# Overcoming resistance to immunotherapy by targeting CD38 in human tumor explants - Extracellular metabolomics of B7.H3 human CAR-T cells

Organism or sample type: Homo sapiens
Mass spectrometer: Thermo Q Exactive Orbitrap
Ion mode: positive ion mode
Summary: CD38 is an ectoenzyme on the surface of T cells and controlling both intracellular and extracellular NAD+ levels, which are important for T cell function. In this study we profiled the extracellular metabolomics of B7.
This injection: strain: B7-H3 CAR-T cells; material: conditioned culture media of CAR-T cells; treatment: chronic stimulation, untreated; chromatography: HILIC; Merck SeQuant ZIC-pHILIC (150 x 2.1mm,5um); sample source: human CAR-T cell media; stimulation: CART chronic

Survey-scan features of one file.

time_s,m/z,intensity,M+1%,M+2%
291,131.049,6.6e6,-,-
291,410.175,5.2e6,26,-
291,120.085,4.5e6,-,-
291,120.076,4.0e6,-,-
293,229.155,5.5e6,-,-
293,86.060,4.1e6,-,-
294,166.086,9.6e8,10,-
294,120.081,6.5e8,0,-
294,353.116,3.4e8,18,4
294,121.084,5.8e7,4,-
294,129.105,4.8e7,-,-
294,118.065,1.8e7,9,3
294,160.043,1.1e7,-,-
294,107.049,4.6e6,10,-
294,128.101,3.7e6,-,-
295,176.114,9.4e7,-,-
295,309.127,3.8e7,-,-
295,103.054,3.1e7,10,-
295,375.098,2.1e7,21,5
295,149.060,9.5e6,10,-
295,175.110,7.1e6,-,-
295,131.049,7.1e6,9,-
295,190.086,4.6e6,-,-
295,167.084,3.9e6,-,-
295,227.085,3.7e6,-,-
296,144.081,9.1e6,9,-
302,391.073,4.3e6,-,-
303,86.060,5.5e6,8,-
303,157.061,3.9e6,-,-
307,114.066,3.2e7,-,-
307,127.087,4.5e6,-,-
308,141.066,8.5e6,-,-
309,276.144,4.4e7,12,2
309,231.098,1.5e7,11,-
309,104.071,4.2e6,-,-
310,294.155,1.1e8,13,2
310,158.118,4.6e7,9,-
310,146.081,8.0e6,7,-
310,302.125,7.3e6,14,-
310,140.107,7.3e6,-,-
310,86.060,5.9e6,-,-
310,171.076,5.7e6,10,-
310,394.188,3.7e6,17,-
311,159.028,1.4e7,-,-
311,129.105,7.6e6,-,-
311,314.088,5.9e6,8,-
311,111.081,4.8e6,-,-
311,120.066,4.6e6,-,-
311,313.092,3.5e6,-,-
314,185.092,1.0e7,-,-
315,293.121,4.1e6,12,-
316,137.046,2.6e8,5,-
316,310.147,1.8e7,11,-
316,309.151,9.0e6,-,-
316,112.051,5.6e6,7,-
316,215.070,3.9e6,-,-
316,138.043,3.5e6,-,-
316,291.119,3.5e6,-,-
317,148.061,2.3e7,6,-
317,159.028,2.1e7,5,-
317,86.096,1.9e7,-,-
317,210.114,1.3e7,7,2
317,193.088,7.7e6,8,-
318,173.092,7.5e7,8,-
318,141.066,1.3e7,18,-
318,202.071,1.0e7,10,-
322,268.140,1.7e7,12,-
323,132.096,3.9e6,-,-
325,92.110,3.8e6,-,-
327,187.108,2.3e7,9,-
328,132.097,7.0e6,-,-
331,132.102,1.1e9,7,-
331,86.097,2.4e8,0,-
331,87.100,1.3e7,-,-
331,209.092,8.3e6,13,-
331,173.129,5.7e6,10,-
331,133.099,3.9e6,-,-
332,139.119,3.5e7,-,-
335,86.097,2.1e8,-,-
342,173.092,3.4e7,-,-
342,141.066,1.0e7,-,-
343,155.082,2.2e7,7,-
343,76.076,4.2e6,-,-
346,204.123,7.5e7,10,1
346,212.095,1.8e7,-,-
346,141.066,1.3e7,-,-
346,335.106,5.5e6,16,5
350,130.086,6.0e6,8,21
353,133.105,5.5e7,-,-
353,132.097,5.9e6,-,-
355,92.110,6.5e6,-,-
357,118.082,4.0e6,-,-
361,132.102,9.9e8,0,-
361,86.096,2.7e8,0,-
361,235.165,3.2e7,12,-
361,87.100,1.6e7,3,-
361,150.058,8.3e6,-,-
362,118.090,4.2e6,-,-
363,132.098,5.7e6,-,-
364,118.086,7.6e8,6,-
366,118.083,5.9e6,-,-
367,86.096,2.2e8,-,-
369,118.083,4.0e6,-,-
370,174.124,1.0e7,10,-
370,155.054,7.3e6,-,-
371,133.072,5.6e6,-,-
371,138.049,4.9e6,-,-
372,102.055,3.5e6,-,-
374,135.028,4.3e6,-,-
375,133.032,9.3e7,-,-
377,188.071,1.8e8,12,-
377,86.097,4.3e7,-,-
377,102.055,6.2e6,-,-
377,159.092,5.2e6,-,-
378,205.097,1.5e8,12,1
378,146.060,9.4e6,11,-
378,118.065,5.2e6,-,-
378,144.081,5.1e6,12,-
379,138.049,1.3e7,-,-
382,150.058,4.3e8,6,5
382,133.032,1.1e8,5,6
382,156.072,4.3e7,-,-
382,120.066,4.5e6,-,-
382,83.060,3.5e6,-,-
383,171.077,6.8e6,10,-
385,104.053,2.7e7,5,5
385,138.049,1.4e7,-,-
386,125.071,3.6e6,8,-
389,118.123,4.3e6,9,-
390,102.055,1.1e7,4,-
390,120.066,6.4e6,5,-
390,125.071,3.5e6,-,-
394,112.051,4.3e7,5,-
394,244.093,2.6e7,9,-
394,203.103,1.8e7,9,-
394,487.179,6.6e6,22,5
394,266.075,4.1e6,10,-
395,185.092,1.1e7,-,-
395,170.118,6.1e6,10,-
395,127.087,4.5e6,9,-
395,141.066,3.7e6,-,-
397,153.066,3.8e6,-,-
398,171.077,1.4e7,8,-
401,204.134,3.0e7,9,1
405,312.111,1.3e7,11,4
405,294.101,3.6e6,13,6
407,152.057,8.1e6,6,-
409,104.071,1.9e7,-,-
409,227.086,5.2e6,-,-
415,104.071,3.1e7,4,1
416,148.097,1.7e7,7,-
416,194.103,1.1e7,8,1
416,176.092,4.4e6,8,-
417,130.086,1.1e7,7,-
418,335.106,8.5e6,17,5
422,72.081,1.3e7,-,-
422,186.087,1.1e7,7,-
423,124.100,5.0e6,-,-
424,170.093,8.1e7,-,-
424,88.076,5.5e6,5,-
425,280.139,4.5e7,12,1
425,262.128,2.1e7,11,1
427,88.076,6.0e6,4,-
429,139.050,3.8e6,-,-
430,230.114,9.1e7,11,-
430,130.050,2.2e7,5,-
430,228.098,1.1e7,8,5
430,127.050,7.3e6,4,-
430,229.118,6.5e6,-,-
430,190.108,6.1e6,9,-
430,261.144,5.2e6,16,-
430,256.093,3.7e6,14,-
431,170.093,2.4e8,8,-
431,72.081,8.4e7,6,-
431,124.087,3.1e7,7,-
432,118.086,5.6e8,0,-
432,119.090,3.3e7,2,-
432,124.100,2.6e7,-,-
432,157.061,7.9e6,7,-
432,182.048,4.5e6,-,-
433,77.091,6.1e6,-,-
433,199.072,3.6e6,-,-
434,217.082,1.7e7,10,-
434,70.065,8.8e6,-,-
434,118.082,4.5e6,-,-
434,118.083,3.8e6,-,-
435,278.123,1.1e8,12,2
435,260.113,3.2e7,14,2
437,120.066,6.3e7,5,-
438,116.066,9.9e6,-,-
438,102.055,4.8e6,-,-
439,116.065,3.8e6,-,-
440,116.075,1.2e7,-,-
441,118.075,7.4e6,9,-
442,116.104,4.0e6,-,-
443,158.093,1.7e7,7,-
445,116.071,1.7e9,6,-
445,122.084,8.2e7,-,-
445,70.065,3.7e7,6,-
445,203.139,6.2e6,10,-
